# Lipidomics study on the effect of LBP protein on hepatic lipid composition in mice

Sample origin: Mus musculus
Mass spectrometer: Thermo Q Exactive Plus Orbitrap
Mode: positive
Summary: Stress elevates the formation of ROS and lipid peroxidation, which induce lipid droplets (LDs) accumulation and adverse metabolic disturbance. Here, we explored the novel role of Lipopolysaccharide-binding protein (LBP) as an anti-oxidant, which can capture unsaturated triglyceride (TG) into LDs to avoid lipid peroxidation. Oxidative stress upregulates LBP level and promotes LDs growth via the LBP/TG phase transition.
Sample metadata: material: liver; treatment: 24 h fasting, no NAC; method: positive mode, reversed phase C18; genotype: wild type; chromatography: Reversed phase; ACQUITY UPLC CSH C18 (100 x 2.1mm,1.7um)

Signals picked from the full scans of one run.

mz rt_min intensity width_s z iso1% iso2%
796.5449 5.90 7.1e6 10 1 48 -
820.5460 5.90 6.1e6 9 1 49 -
542.3204 5.90 3.8e6 8 1 33 -
812.5403 5.90 3.7e6 10 1 49 -
798.5238 5.90 3.6e6 6 1 53 14
544.3381 5.90 3.0e6 13 1 28 -
482.3231 5.90 3.0e6 17 1 25 -
546.3518 5.90 2.6e6 8 1 26 -
590.3207 5.90 2.1e6 8 1 30 -
566.3203 5.90 1.8e6 8 1 36 -
454.2917 5.90 1.7e6 17 1 21 -
876.7982 5.90 1.4e6 99 - - -
522.3548 5.90 1.3e6 21 1 34 -
232.0608 5.90 1.1e6 9 - - -
879.7382 5.90 1.0e6 8 1 61 -
886.5562 5.92 1.1e7 7 1 54 20
844.5476 5.92 6.4e6 9 1 53 -
846.5584 5.92 3.0e6 10 1 52 -
800.5761 5.92 2.7e6 17 1 45 13
925.5179 5.92 2.2e6 17 1 50 -
669.4688 5.92 2.0e6 7 1 43 -
780.5142 5.92 1.8e6 21 - - -
387.2892 5.92 1.8e6 7 1 27 -
870.5623 5.92 1.7e6 7 1 48 19
526.2918 5.92 1.6e6 10 1 37 -
848.5771 5.92 1.6e6 11 1 48 26
825.5063 5.92 1.6e6 11 1 51 -
869.5300 5.92 1.5e6 7 - - -
774.5255 5.92 1.5e6 6 1 49 37
629.4383 5.92 1.0e6 21 1 37 -
502.2914 5.92 1.0e6 15 1 27 -
937.5804 5.92 9.8e5 10 1 61 -
955.5675 5.95 8.4e6 6 1 58 25
794.5295 5.95 6.5e6 6 1 37 -
297.2780 5.95 4.9e6 9 1 27 -
818.5301 5.95 1.1e6 9 - - -
265.2518 5.95 1.1e6 6 - - -
772.5468 5.97 6.1e6 8 1 55 -
841.4969 5.97 5.0e6 9 1 47 -
961.6491 5.97 4.3e6 8 1 88 -
863.4794 5.97 1.7e6 9 1 51 -
772.5107 5.97 1.0e6 8 1 60 -
801.5047 5.99 5.5e6 8 1 64 19
864.5723 5.99 2.9e6 18 1 57 -
1655.0505 5.99 2.5e6 6 1 100 67
451.3674 5.99 2.1e6 6 1 30 -
209.1320 5.99 1.4e6 6 2 18 -
1638.0225 5.99 1.3e6 5 1 113 44
573.4115 6.03 1.1e6 12 1 29 -
606.4755 6.08 2.0e6 10 1 41 -
809.6057 6.10 1.1e6 7 1 59 -
783.5904 6.12 5.4e6 8 1 49 16
480.2771 6.12 2.5e6 7 1 26 -
498.2875 6.12 2.4e6 7 1 28 -
822.5626 6.15 1.1e7 8 1 51 -
766.5635 6.15 1.4e6 7 1 47 15
753.5247 6.15 1.4e6 8 1 25 -
340.3565 6.15 1.0e6 8 1 26 -
670.4679 6.24 3.8e6 7 1 39 12
566.4532 6.24 1.4e6 8 1 27 -
594.4489 6.24 1.1e6 8 1 31 -
812.5420 6.26 1.0e7 8 1 48 -
698.4989 6.26 3.9e6 7 1 42 11
361.2727 6.26 2.9e6 8 1 24 -
795.5154 6.26 2.5e6 8 - - -
840.5717 6.26 2.2e6 16 1 52 -
817.4975 6.26 1.6e6 8 1 42 -
754.5606 6.26 1.5e6 7 1 54 12
740.5466 6.26 1.4e6 7 1 57 27
886.5569 6.28 2.4e6 10 1 64 23
883.5820 6.28 1.7e6 7 1 57 20
328.3023 6.37 2.4e6 8 1 22 -
814.5562 6.40 4.5e6 14 1 53 -
337.2727 6.42 1.5e7 7 1 22 3
798.5621 6.42 8.9e6 12 1 50 -
771.5155 6.42 6.6e6 7 1 46 13
816.5727 6.42 5.4e6 7 1 49 14
702.5060 6.42 4.5e6 7 1 41 11
780.5155 6.42 3.8e6 8 1 51 18
793.4973 6.42 3.6e6 7 1 41 -
820.5455 6.42 2.5e6 15 1 50 -
902.8142 6.42 1.3e6 90 - - -
753.5018 6.42 1.1e6 5 1 54 18
774.5627 6.44 5.6e6 11 1 47 29
792.5742 6.44 1.8e6 8 1 43 15
802.5359 6.46 5.2e6 11 1 54 14
796.5465 6.49 3.5e6 11 1 47 -
852.5517 6.49 2.2e6 9 1 57 33
595.4106 6.49 2.0e6 7 1 37 -
826.5932 6.49 1.6e6 11 1 43 15
573.4280 6.49 1.1e6 5 1 37 -
752.5212 6.51 3.2e6 14 1 45 7
621.4270 6.51 1.3e6 5 1 35 -
620.4913 6.51 1.3e6 8 1 38 -
778.5366 6.55 1.6e7 8 1 50 10
800.5183 6.55 2.4e6 10 1 46 -
862.5581 6.55 1.2e6 10 1 49 -
762.5051 6.55 1.1e6 11 1 48 -
599.4264 6.57 1.0e6 7 1 43 -
888.5727 6.65 2.0e6 7 1 58 18
